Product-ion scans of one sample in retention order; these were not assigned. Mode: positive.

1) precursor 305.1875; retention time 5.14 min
pk 105.071 86
pk 108.080 137
pk 119.085 89
pk 120.082 255
pk 121.088 131
pk 124.077 129
pk 131.089 122
pk 135.044 87
pk 138.092 163
pk 152.071 158
pk 156.087 96
pk 162.095 161
pk 167.088 87
pk 168.101 127
pk 180.102 1000
pk 181.107 256
pk 182.117 94
pk 211.123 144
pk 225.133 119
pk 240.180 114
pk 271.149 99
pk 285.159 118

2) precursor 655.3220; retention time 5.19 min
pk 120.084 169
pk 136.074 86
pk 166.087 119
pk 168.104 84
pk 180.103 1000
pk 181.105 147
pk 219.149 91
pk 231.116 98
pk 303.166 96
pk 305.186 101
pk 343.165 236
pk 344.173 347
pk 345.177 229
pk 469.266 129
pk 470.270 129
pk 527.292 169
pk 530.238 281
pk 531.231 116
pk 652.364 123
pk 653.351 120
pk 653.391 131
pk 655.315 385

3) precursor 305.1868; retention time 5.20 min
pk 106.067 94
pk 108.082 112
pk 110.097 104
pk 120.083 150
pk 121.087 80
pk 124.077 112
pk 126.092 70
pk 134.095 138
pk 138.093 169
pk 145.100 78
pk 152.074 73
pk 157.100 66
pk 162.093 93
pk 166.087 119
pk 167.094 104
pk 168.099 83
pk 180.103 1000
pk 214.183 310
pk 215.175 73
pk 238.028 63
pk 245.164 133
pk 305.184 92

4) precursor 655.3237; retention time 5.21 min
pk 166.085 167
pk 180.102 1000
pk 181.108 132
pk 235.107 156
pk 243.143 124
pk 305.183 146
pk 317.178 135
pk 336.158 118
pk 343.167 246
pk 344.172 337
pk 345.181 165
pk 402.207 307
pk 457.158 114
pk 466.237 144
pk 470.263 163
pk 527.289 256
pk 528.288 226
pk 530.232 118
pk 534.245 128
pk 652.375 354
pk 653.376 301
pk 655.321 435

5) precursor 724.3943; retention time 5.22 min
pk 108.079 29
pk 166.082 42
pk 178.084 32
pk 180.104 100
pk 303.165 30
pk 305.189 32
pk 307.129 64
pk 309.136 34
pk 329.185 37
pk 345.182 45
pk 406.217 31
pk 470.280 49
pk 473.213 31
pk 474.225 415
pk 475.230 154
pk 476.229 47
pk 599.310 814
pk 600.311 370
pk 601.319 78
pk 722.272 33
pk 722.357 36
pk 724.394 1000

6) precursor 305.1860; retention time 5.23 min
pk 108.083 87
pk 117.070 76
pk 120.081 104
pk 121.090 179
pk 122.070 75
pk 124.079 69
pk 132.089 80
pk 134.097 76
pk 138.093 167
pk 143.086 83
pk 162.093 181
pk 166.085 83
pk 180.102 1000
pk 181.104 71
pk 182.117 83
pk 196.122 71
pk 214.179 123
pk 230.106 75
pk 231.121 79
pk 232.130 70
pk 245.163 97
pk 263.080 94

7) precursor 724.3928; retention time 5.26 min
pk 126.094 119
pk 129.104 55
pk 159.067 51
pk 166.086 113
pk 180.103 127
pk 181.108 55
pk 196.101 59
pk 295.154 61
pk 309.146 55
pk 381.235 50
pk 420.224 92
pk 428.319 54
pk 430.340 122
pk 473.229 53
pk 474.225 265
pk 475.230 106
pk 599.309 582
pk 600.315 332
pk 601.319 108
pk 708.305 53
pk 722.351 64
pk 724.395 1000

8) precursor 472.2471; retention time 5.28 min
pk 124.075 57
pk 168.066 73
pk 180.103 1000
pk 181.106 106
pk 303.171 199
pk 304.175 41
pk 347.161 188
pk 348.164 42

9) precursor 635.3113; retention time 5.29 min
pk 136.075 47
pk 168.100 64
pk 180.101 162
pk 181.046 53
pk 181.108 57
pk 199.111 49
pk 244.102 53
pk 262.125 76
pk 283.140 46
pk 301.159 64
pk 303.174 49
pk 305.188 48
pk 309.129 45
pk 343.130 382
pk 344.173 269
pk 345.177 52
pk 359.122 44
pk 450.200 55
pk 510.226 1000
pk 511.225 388
pk 512.235 103
pk 635.312 443

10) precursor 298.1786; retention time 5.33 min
pk 124.075 198
pk 126.091 364
pk 148.076 178
pk 152.070 282
pk 160.074 153
pk 166.086 889
pk 178.086 181
pk 180.103 367
pk 198.114 244
pk 199.124 111
pk 211.123 373
pk 212.132 426
pk 213.138 469
pk 225.139 339
pk 226.147 204
pk 227.154 162
pk 269.128 117
pk 270.137 208
pk 271.143 318
pk 272.152 395
pk 285.161 1000
pk 286.164 292

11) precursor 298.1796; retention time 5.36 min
pk 108.081 127
pk 122.096 156
pk 124.077 234
pk 126.092 452
pk 152.072 379
pk 160.076 164
pk 166.087 855
pk 178.087 339
pk 180.104 318
pk 197.107 146
pk 198.117 166
pk 211.124 353
pk 212.131 492
pk 213.140 481
pk 225.139 485
pk 226.146 195
pk 227.153 150
pk 270.138 132
pk 271.144 284
pk 272.153 432
pk 285.161 1000
pk 286.164 182

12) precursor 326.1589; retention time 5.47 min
pk 105.070 319
pk 107.049 214
pk 113.070 178
pk 128.061 188
pk 133.066 1000
pk 145.076 158
pk 145.104 246
pk 147.081 467
pk 148.081 188
pk 149.095 172
pk 159.123 186
pk 161.095 277
pk 169.102 212
pk 184.116 192
pk 193.079 224
pk 206.046 206
pk 210.074 176
pk 211.075 186
pk 217.110 170
pk 226.127 242
pk 237.075 168
pk 243.084 206

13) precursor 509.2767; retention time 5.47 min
pk 110.075 144
pk 133.062 129
pk 144.081 333
pk 147.119 99
pk 148.071 138
pk 149.064 98
pk 165.056 101
pk 166.087 131
pk 168.102 142
pk 171.076 97
pk 174.060 109
pk 180.102 1000
pk 181.109 180
pk 206.082 158
pk 217.092 129
pk 293.188 102
pk 303.132 120
pk 343.166 119
pk 351.173 146
pk 355.109 105
pk 388.167 186
pk 509.278 110

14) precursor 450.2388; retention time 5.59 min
pk 110.071 97
pk 128.070 144
pk 156.077 85
pk 161.132 57
pk 180.102 41
pk 250.112 88
pk 251.115 54
pk 255.210 32
pk 265.129 35
pk 273.220 66
pk 310.131 76
pk 325.155 1000
pk 326.158 265
pk 327.134 136
pk 406.305 59
pk 430.330 683
pk 431.335 265
pk 432.334 66
pk 450.239 76

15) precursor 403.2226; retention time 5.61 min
pk 108.083 252
pk 110.070 240
pk 126.090 305
pk 147.115 238
pk 150.093 200
pk 157.096 243
pk 166.086 597
pk 167.092 214
pk 168.101 348
pk 169.100 274
pk 175.119 200
pk 180.102 1000
pk 181.100 227
pk 195.111 185
pk 219.098 223
pk 257.126 392
pk 258.112 422
pk 259.119 521
pk 302.165 203
pk 325.191 285
pk 386.208 671
pk 388.225 394

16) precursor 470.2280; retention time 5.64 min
pk 120.081 30
pk 126.093 42
pk 133.065 34
pk 168.100 49
pk 180.101 136
pk 285.118 30
pk 317.150 34
pk 327.131 52
pk 345.144 1000
pk 346.146 252
pk 347.154 51
pk 470.227 42

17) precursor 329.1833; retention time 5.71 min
pk 98.062 81
pk 100.076 56
pk 119.083 62
pk 121.106 93
pk 122.097 94
pk 131.087 56
pk 148.073 136
pk 149.115 61
pk 167.068 56
pk 182.114 171
pk 183.115 65
pk 188.041 58
pk 191.032 135
pk 191.071 69
pk 220.066 81
pk 230.115 64
pk 242.069 113
pk 256.078 86
pk 283.058 58
pk 287.096 70
pk 300.161 72
pk 329.183 1000

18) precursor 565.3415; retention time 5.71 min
pk 145.099 85
pk 166.085 143
pk 168.096 103
pk 180.101 347
pk 182.118 142
pk 199.125 86
pk 245.134 115
pk 247.177 106
pk 287.177 110
pk 293.195 83
pk 299.174 144
pk 300.180 164
pk 315.171 624
pk 316.177 137
pk 364.237 88
pk 412.249 167
pk 422.243 1000
pk 423.249 393
pk 424.256 185
pk 441.259 198
pk 547.321 148
pk 563.345 122

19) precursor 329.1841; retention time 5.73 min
pk 122.099 139
pk 123.101 73
pk 148.044 45
pk 148.074 314
pk 149.077 63
pk 164.105 63
pk 182.116 131
pk 183.119 50
pk 184.118 44
pk 185.074 46
pk 204.098 74
pk 220.064 90
pk 221.070 88
pk 236.060 50
pk 238.075 163
pk 239.076 67
pk 242.072 46
pk 248.188 47
pk 256.079 81
pk 257.087 98
pk 297.114 53
pk 329.185 1000

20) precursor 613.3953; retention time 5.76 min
pk 122.096 67
pk 164.105 68
pk 180.100 90
pk 182.117 1000
pk 183.120 106
pk 247.179 226
pk 248.182 51
pk 289.190 67
pk 307.201 669
pk 308.203 134

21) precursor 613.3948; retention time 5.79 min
pk 122.096 85
pk 164.106 90
pk 180.101 287
pk 181.104 56
pk 182.117 1000
pk 183.119 108
pk 247.179 213
pk 248.181 43
pk 289.188 80
pk 303.169 36
pk 305.183 51
pk 307.200 678
pk 308.203 156
pk 319.162 32
pk 329.183 113

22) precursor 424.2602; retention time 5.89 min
pk 123.046 107
pk 126.090 116
pk 137.022 109
pk 161.131 112
pk 175.104 111
pk 180.099 360
pk 181.097 121
pk 229.151 107
pk 241.170 148
pk 256.115 111
pk 259.126 111
pk 265.131 113
pk 285.159 203
pk 286.175 114
pk 299.170 186
pk 300.181 1000
pk 301.185 275
pk 303.150 109
pk 312.197 135
pk 345.178 147
pk 351.173 116
pk 405.084 133

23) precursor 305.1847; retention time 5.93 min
pk 107.071 91
pk 108.079 248
pk 120.081 194
pk 121.086 109
pk 122.097 847
pk 124.076 84
pk 126.091 122
pk 134.096 101
pk 135.097 79
pk 136.074 154
pk 136.112 95
pk 138.089 151
pk 151.075 79
pk 164.069 337
pk 164.106 267
pk 165.079 88
pk 180.101 641
pk 181.104 75
pk 182.116 1000
pk 183.121 176
pk 232.121 77
pk 247.176 277

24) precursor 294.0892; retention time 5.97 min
pk 96.084 133
pk 108.081 159
pk 115.058 141
pk 116.060 125
pk 125.017 116
pk 131.091 113
pk 133.065 161
pk 140.051 138
pk 149.013 1000
pk 151.015 148
pk 157.087 161
pk 168.097 189
pk 184.075 386
pk 185.081 299
pk 189.092 196
pk 192.048 145
pk 199.068 118
pk 206.013 138
pk 220.050 523
pk 222.046 262
pk 248.045 207
pk 250.039 118

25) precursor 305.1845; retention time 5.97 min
pk 120.080 115
pk 122.097 603
pk 123.101 69
pk 126.090 109
pk 134.094 140
pk 136.073 178
pk 136.110 129
pk 137.077 92
pk 138.090 180
pk 151.073 69
pk 158.101 81
pk 164.070 155
pk 164.106 171
pk 165.073 77
pk 180.102 1000
pk 181.105 166
pk 182.116 981
pk 183.122 140
pk 189.087 118
pk 204.112 73
pk 245.168 113
pk 247.183 231

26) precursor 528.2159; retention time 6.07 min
pk 122.098 102
pk 166.084 1000
pk 166.122 93
pk 168.102 103
pk 179.070 110
pk 180.100 409
pk 238.054 164
pk 283.088 91
pk 288.116 98
pk 343.111 562
pk 344.117 146
pk 387.124 95
pk 403.130 332
pk 403.180 239
pk 404.135 148
pk 404.193 120
pk 450.183 169
pk 468.195 356
pk 469.204 189
pk 470.199 144
pk 510.203 121
pk 528.212 280

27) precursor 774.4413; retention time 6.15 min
pk 155.067 28
pk 173.084 33
pk 180.101 273
pk 181.105 49
pk 293.184 46
pk 296.130 43
pk 303.169 32
pk 305.179 42
pk 345.181 124
pk 346.189 41
pk 357.179 689
pk 358.181 196
pk 359.184 30
pk 470.263 123
pk 471.267 48
pk 482.263 243
pk 483.267 65
pk 484.278 42
pk 649.357 652
pk 650.362 318
pk 651.363 66
pk 774.441 1000

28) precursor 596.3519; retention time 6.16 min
pk 126.090 41
pk 166.085 115
pk 168.099 58
pk 178.086 44
pk 180.100 316
pk 181.106 53
pk 272.146 40
pk 303.167 76
pk 332.112 59
pk 344.170 94
pk 345.179 576
pk 346.180 195
pk 450.160 79
pk 451.156 57
pk 467.227 50
pk 468.240 84
pk 469.241 46
pk 470.263 1000
pk 471.265 419
pk 472.265 82
pk 473.250 44
pk 596.349 347

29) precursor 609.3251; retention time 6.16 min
pk 126.090 36
pk 150.091 32
pk 168.103 48
pk 180.100 1000
pk 181.103 72
pk 182.084 45
pk 299.135 39
pk 300.138 35
pk 301.153 46
pk 303.168 99
pk 305.184 43
pk 319.160 36
pk 344.189 33
pk 348.206 47
pk 406.213 44
pk 464.214 168
pk 465.221 159
pk 466.228 70
pk 484.241 41
pk 485.248 32
pk 589.305 132
pk 590.299 49

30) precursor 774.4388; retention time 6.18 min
pk 155.072 168
pk 180.101 771
pk 181.101 192
pk 303.170 138
pk 305.182 129
pk 306.181 138
pk 345.178 193
pk 350.186 100
pk 357.178 782
pk 357.268 92
pk 358.179 248
pk 466.219 113
pk 467.219 122
pk 468.168 90
pk 470.259 189
pk 482.259 352
pk 483.270 142
pk 490.186 85
pk 649.356 735
pk 650.363 420
pk 651.356 162
pk 774.440 1000

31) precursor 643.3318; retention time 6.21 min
pk 150.090 282
pk 168.101 290
pk 180.103 1000
pk 206.082 197
pk 210.108 260
pk 273.125 180
pk 274.156 198
pk 275.135 206
pk 275.175 582
pk 289.116 177
pk 291.167 646
pk 293.185 509
pk 303.169 343
pk 307.156 177
pk 317.112 194
pk 331.162 251
pk 432.213 462
pk 500.247 354
pk 517.222 189
pk 519.256 255
pk 641.337 191
pk 643.334 328

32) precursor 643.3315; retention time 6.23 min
pk 126.089 406
pk 150.091 325
pk 166.087 359
pk 168.099 755
pk 180.100 1000
pk 206.081 333
pk 275.172 356
pk 290.127 242
pk 291.168 464
pk 293.184 532
pk 303.164 232
pk 331.165 261
pk 332.165 224
pk 375.152 216
pk 414.199 210
pk 432.206 268
pk 433.206 352
pk 466.229 212
pk 500.231 288
pk 516.228 281
pk 641.282 215
pk 643.332 690

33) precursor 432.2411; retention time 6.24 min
pk 95.086 413
pk 108.082 483
pk 120.079 357
pk 121.099 398
pk 125.096 418
pk 146.027 1000
pk 147.116 459
pk 159.115 391
pk 161.128 435
pk 180.101 703
pk 202.090 490
pk 228.103 749
pk 229.104 362
pk 244.131 701
pk 306.099 357
pk 314.145 928
pk 412.318 935
pk 413.323 681
pk 414.228 618
pk 414.335 978
pk 415.336 418
pk 430.339 650

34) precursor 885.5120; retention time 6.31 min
pk 155.069 65
pk 168.102 78
pk 180.099 215
pk 305.181 96
pk 343.165 405
pk 344.172 136
pk 456.265 83
pk 466.233 109
pk 468.251 325
pk 469.255 140
pk 470.256 77
pk 591.315 141
pk 593.335 254
pk 594.327 112
pk 595.353 109
pk 596.337 67
pk 634.341 67
pk 758.423 87
pk 760.427 316
pk 761.435 206
pk 883.504 286
pk 885.507 1000

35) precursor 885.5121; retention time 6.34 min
pk 180.101 244
pk 293.188 40
pk 301.153 49
pk 343.164 204
pk 456.253 89
pk 466.236 58
pk 468.250 358
pk 469.254 178
pk 471.251 44
pk 581.336 112
pk 591.319 70
pk 592.320 59
pk 593.334 367
pk 594.343 177
pk 595.344 55
pk 759.416 40
pk 760.425 315
pk 761.435 105
pk 762.434 61
pk 881.502 39
pk 883.488 127
pk 885.514 1000

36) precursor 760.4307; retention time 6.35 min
pk 180.102 46
pk 343.166 1000
pk 344.169 185
pk 345.168 36
pk 456.254 37
pk 468.250 351
pk 469.251 107
pk 760.428 286

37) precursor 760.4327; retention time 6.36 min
pk 180.101 81
pk 343.167 1000
pk 344.171 210
pk 345.173 47
pk 456.252 43
pk 468.251 371
pk 469.255 122
pk 760.435 345

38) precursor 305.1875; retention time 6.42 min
pk 96.090 148
pk 120.080 170
pk 121.097 258
pk 122.096 223
pk 126.093 281
pk 133.101 168
pk 138.094 193
pk 145.100 143
pk 148.075 409
pk 149.077 169
pk 150.091 481
pk 161.056 151
pk 166.087 273
pk 168.105 164
pk 180.102 1000
pk 181.109 255
pk 182.116 247
pk 213.161 193
pk 231.178 203
pk 232.158 211
pk 275.174 184
pk 277.186 161

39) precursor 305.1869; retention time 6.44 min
pk 108.079 284
pk 121.093 212
pk 124.075 254
pk 133.102 157
pk 138.093 150
pk 148.076 729
pk 150.090 487
pk 150.127 151
pk 166.086 355
pk 168.101 154
pk 180.102 710
pk 181.103 223
pk 182.119 157
pk 215.120 207
pk 215.157 172
pk 216.122 195
pk 228.122 194
pk 243.148 1000
pk 244.150 241
pk 245.166 260
pk 275.174 198
pk 303.170 229

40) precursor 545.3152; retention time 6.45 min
pk 135.047 134
pk 180.102 493
pk 181.111 122
pk 191.115 146
pk 251.147 141
pk 253.133 166
pk 256.097 137
pk 256.140 145
pk 300.184 266
pk 313.127 130
pk 317.222 154
pk 386.231 122
pk 406.219 199
pk 420.227 752
pk 421.233 192
pk 422.240 204
pk 424.255 130
pk 425.278 186
pk 465.207 126
pk 527.420 139
pk 543.325 131
pk 545.316 1000

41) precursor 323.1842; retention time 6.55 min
pk 120.082 86
pk 133.063 86
pk 135.117 115
pk 137.042 89
pk 146.073 95
pk 147.115 85
pk 149.055 93
pk 169.095 83
pk 174.093 91
pk 176.150 97
pk 179.064 93
pk 180.106 298
pk 180.137 89
pk 181.104 86
pk 191.008 85
pk 197.089 102
pk 204.033 84
pk 218.098 93
pk 227.068 84
pk 297.160 88
pk 321.264 129
pk 323.183 1000

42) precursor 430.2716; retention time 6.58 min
pk 108.078 107
pk 124.076 118
pk 131.086 93
pk 133.104 103
pk 135.079 104
pk 136.113 1000
pk 137.116 107
pk 140.106 137
pk 159.114 139
pk 161.132 219
pk 168.102 248
pk 173.133 112
pk 180.102 146
pk 197.135 88
pk 255.204 99
pk 259.182 172
pk 265.184 98
pk 273.220 174
pk 303.171 207
pk 386.273 150
pk 414.339 183
pk 415.329 113

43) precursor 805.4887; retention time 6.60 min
pk 148.112 181
pk 149.117 49
pk 165.139 74
pk 180.102 1000
pk 181.104 92
pk 192.100 51
pk 209.129 260
pk 210.129 52
pk 237.187 39
pk 293.188 77
pk 305.185 489
pk 306.191 112
pk 388.225 132
pk 389.223 60
pk 501.311 176
pk 502.309 64
pk 513.308 747
pk 513.388 31
pk 514.310 212
pk 515.312 52
pk 617.327 49
pk 618.335 42

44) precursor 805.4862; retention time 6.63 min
pk 148.113 253
pk 149.112 46
pk 165.139 55
pk 166.142 40
pk 180.102 1000
pk 181.107 141
pk 182.109 51
pk 192.105 39
pk 209.129 211
pk 210.132 43
pk 293.189 85
pk 305.186 411
pk 306.189 129
pk 324.184 40
pk 327.158 40
pk 388.224 224
pk 501.307 125
pk 502.312 39
pk 513.306 618
pk 514.314 232
pk 515.321 101
pk 617.331 81

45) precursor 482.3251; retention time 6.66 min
pk 104.107 396
pk 145.100 196
pk 151.084 115
pk 168.102 119
pk 180.100 276
pk 181.106 113
pk 183.120 129
pk 184.071 1000
pk 186.072 112
pk 191.104 158
pk 197.137 113
pk 209.161 140
pk 219.062 134
pk 241.142 151
pk 253.084 133
pk 286.111 114
pk 288.155 129
pk 303.171 112
pk 335.201 113
pk 345.170 179
pk 351.236 114
pk 359.191 120

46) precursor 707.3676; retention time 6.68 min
pk 168.101 81
pk 180.103 197
pk 244.114 78
pk 285.132 81
pk 290.102 277
pk 323.171 77
pk 368.193 128
pk 393.186 80
pk 439.180 228
pk 457.195 260
pk 470.264 195
pk 480.239 80
pk 504.255 106
pk 505.265 86
pk 522.265 88
pk 564.276 137
pk 568.270 109
pk 582.284 538
pk 583.290 190
pk 595.357 111
pk 689.368 123
pk 707.367 1000

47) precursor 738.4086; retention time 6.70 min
pk 126.089 46
pk 134.093 56
pk 166.088 46
pk 168.104 48
pk 180.102 1000
pk 181.104 81
pk 249.149 42
pk 293.194 58
pk 294.189 45
pk 305.185 78
pk 306.194 42
pk 309.148 72
pk 368.187 128
pk 369.204 44
pk 381.179 55
pk 416.134 50
pk 434.228 343
pk 435.228 86
pk 436.221 42
pk 471.261 48
pk 595.354 49
pk 596.353 48

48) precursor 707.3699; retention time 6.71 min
pk 150.087 156
pk 168.098 355
pk 180.103 695
pk 224.860 151
pk 230.082 159
pk 231.060 141
pk 235.128 131
pk 290.098 202
pk 292.128 145
pk 345.089 164
pk 418.145 144
pk 439.197 243
pk 480.251 162
pk 504.240 153
pk 522.248 146
pk 555.134 137
pk 564.274 311
pk 582.283 488
pk 583.272 175
pk 595.348 298
pk 596.371 167
pk 707.377 1000

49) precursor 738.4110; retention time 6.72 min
pk 155.072 75
pk 169.096 68
pk 169.113 63
pk 180.102 1000
pk 181.106 224
pk 290.109 56
pk 293.189 168
pk 294.183 92
pk 299.142 73
pk 302.137 73
pk 305.186 202
pk 309.146 58
pk 310.142 79
pk 318.227 62
pk 320.115 58
pk 368.189 68
pk 377.142 61
pk 415.196 63
pk 434.235 289
pk 435.233 76
pk 453.266 66
pk 595.350 73

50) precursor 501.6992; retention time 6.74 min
pk 100.020 445
pk 145.039 426
pk 146.027 377
pk 149.090 330
pk 156.014 258
pk 161.137 370
pk 168.103 385
pk 170.083 262
pk 191.050 302
pk 227.107 289
pk 233.061 428
pk 238.082 266
pk 243.125 464
pk 252.127 443
pk 255.210 304
pk 264.121 351
pk 273.207 268
pk 282.135 1000
pk 397.676 298
pk 441.671 315
pk 442.296 404
pk 499.302 366

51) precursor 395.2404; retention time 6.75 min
pk 107.048 562
pk 110.073 161
pk 130.067 180
pk 131.090 198
pk 144.076 245
pk 155.069 206
pk 157.101 189
pk 158.100 170
pk 166.089 188
pk 188.106 176
pk 199.107 208
pk 199.131 224
pk 213.126 183
pk 229.135 1000
pk 231.145 238
pk 272.129 526
pk 273.130 167
pk 289.155 988
pk 290.159 321
pk 319.144 220
pk 320.150 194
pk 393.227 170

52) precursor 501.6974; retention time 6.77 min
pk 133.102 334
pk 150.097 349
pk 151.069 331
pk 167.111 352
pk 169.112 334
pk 175.103 325
pk 179.071 437
pk 180.099 880
pk 189.086 340
pk 249.131 317
pk 258.137 712
pk 269.230 337
pk 282.139 548
pk 333.178 411
pk 398.131 513
pk 424.138 557
pk 444.333 349
pk 478.108 381
pk 482.175 1000
pk 483.186 358
pk 484.323 446
pk 486.146 384

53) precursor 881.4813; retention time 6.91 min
pk 180.102 197
pk 231.123 160
pk 249.136 130
pk 293.197 125
pk 347.149 133
pk 422.252 130
pk 456.242 129
pk 464.216 1000
pk 465.224 540
pk 579.240 138
pk 588.283 136
pk 589.305 695
pk 590.313 400
pk 591.313 261
pk 594.341 182
pk 617.326 130
pk 754.377 272
pk 755.374 144
pk 756.402 167
pk 757.399 160
pk 879.585 142
pk 881.486 373

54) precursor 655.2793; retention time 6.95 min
pk 104.060 11
pk 168.102 26
pk 180.103 19
pk 195.121 12
pk 237.127 12
pk 295.144 15
pk 299.145 15
pk 303.107 19
pk 315.174 15
pk 335.196 12
pk 343.205 12
pk 344.178 12
pk 361.185 11
pk 365.135 13
pk 501.223 15
pk 595.258 14
pk 596.264 28
pk 597.239 13
pk 597.276 26
pk 613.348 12
pk 653.282 13
pk 655.278 1000

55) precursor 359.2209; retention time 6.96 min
pk 109.064 117
pk 110.073 163
pk 110.103 131
pk 133.102 183
pk 145.099 142
pk 156.079 167
pk 180.047 114
pk 192.081 139
pk 193.096 116
pk 195.025 114
pk 199.144 114
pk 208.119 116
pk 215.175 124
pk 229.131 120
pk 239.084 120
pk 239.164 125
pk 240.137 114
pk 243.117 199
pk 252.126 161
pk 255.210 188
pk 339.265 122
pk 359.218 1000

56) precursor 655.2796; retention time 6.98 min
pk 133.064 53
pk 166.088 44
pk 168.103 64
pk 180.101 178
pk 181.106 66
pk 211.092 62
pk 294.203 58
pk 299.140 40
pk 331.159 40
pk 349.181 44
pk 369.113 40
pk 378.167 51
pk 387.259 38
pk 413.228 44
pk 470.194 41
pk 497.226 41
pk 523.254 40
pk 596.271 48
pk 652.412 65
pk 653.420 45
pk 653.653 44
pk 655.278 1000

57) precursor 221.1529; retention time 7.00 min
pk 50.074 88
pk 68.942 105
pk 91.055 142
pk 106.071 78
pk 113.963 81
pk 119.088 80
pk 127.060 102
pk 130.080 92
pk 131.045 103
pk 131.117 83
pk 133.106 91
pk 137.972 113
pk 143.079 211
pk 149.022 1000
pk 149.054 108
pk 150.012 81
pk 150.038 128
pk 157.096 92
pk 161.070 88
pk 161.128 97
pk 167.120 80
pk 172.009 80

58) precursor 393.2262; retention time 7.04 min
pk 95.052 83
pk 96.004 70
pk 107.083 130
pk 110.069 68
pk 131.085 123
pk 133.104 97
pk 135.114 133
pk 142.143 73
pk 150.093 74
pk 155.070 80
pk 159.115 97
pk 161.134 89
pk 173.131 113
pk 193.118 71
pk 203.111 71
pk 253.127 93
pk 255.214 132
pk 257.159 75
pk 270.221 72
pk 368.158 71
pk 375.251 88
pk 393.229 1000

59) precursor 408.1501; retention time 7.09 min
pk 107.087 81
pk 121.104 78
pk 137.059 88
pk 213.153 86
pk 215.113 119
pk 235.088 83
pk 242.110 89
pk 252.059 81
pk 256.125 759
pk 257.128 143
pk 263.083 1000
pk 264.085 351
pk 270.144 136
pk 281.096 171
pk 282.099 86
pk 285.121 81
pk 291.075 234
pk 309.087 296
pk 328.148 135
pk 330.158 94
pk 363.155 91
pk 390.130 102

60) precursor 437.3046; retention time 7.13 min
pk 97.101 172
pk 125.097 220
pk 134.094 134
pk 138.130 181
pk 145.107 147
pk 147.116 151
pk 165.089 200
pk 168.102 130
pk 192.138 187
pk 199.143 211
pk 204.175 444
pk 233.099 138
pk 251.119 138
pk 267.204 348
pk 268.207 214
pk 276.195 1000
pk 277.201 354
pk 281.106 134
pk 311.140 263
pk 321.216 244
pk 339.229 313
pk 419.300 239

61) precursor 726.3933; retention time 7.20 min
pk 159.094 147
pk 180.102 303
pk 301.160 145
pk 309.129 190
pk 311.146 175
pk 344.179 279
pk 345.173 169
pk 357.188 138
pk 402.195 145
pk 416.196 384
pk 417.212 207
pk 541.284 621
pk 542.282 292
pk 583.300 319
pk 584.284 134
pk 594.344 134
pk 595.360 314
pk 599.297 142
pk 600.306 151
pk 601.315 370
pk 666.373 353
pk 726.396 1000

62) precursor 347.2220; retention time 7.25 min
pk 144.043 88
pk 146.061 270
pk 147.057 224
pk 160.065 117
pk 161.071 99
pk 170.061 139
pk 172.041 105
pk 184.077 145
pk 185.076 159
pk 187.085 90
pk 200.094 87
pk 201.066 86
pk 205.060 145
pk 206.068 178
pk 207.079 123
pk 216.065 140
pk 219.076 169
pk 284.202 488
pk 285.198 1000
pk 286.201 148
pk 310.183 91
pk 345.221 339

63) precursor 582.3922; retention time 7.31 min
pk 126.089 80
pk 155.072 76
pk 166.094 132
pk 166.120 94
pk 174.097 83
pk 180.103 124
pk 181.102 77
pk 259.186 74
pk 275.198 75
pk 278.216 174
pk 283.185 73
pk 285.149 81
pk 286.173 105
pk 293.183 74
pk 297.123 81
pk 300.144 90
pk 341.202 105
pk 343.150 75
pk 457.181 75
pk 457.310 625
pk 458.312 197
pk 582.397 1000

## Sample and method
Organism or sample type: Homo sapiens
MS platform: maXis
Study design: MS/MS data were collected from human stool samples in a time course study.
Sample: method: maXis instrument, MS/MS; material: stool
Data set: Human Stool Study from Human Stool
Repository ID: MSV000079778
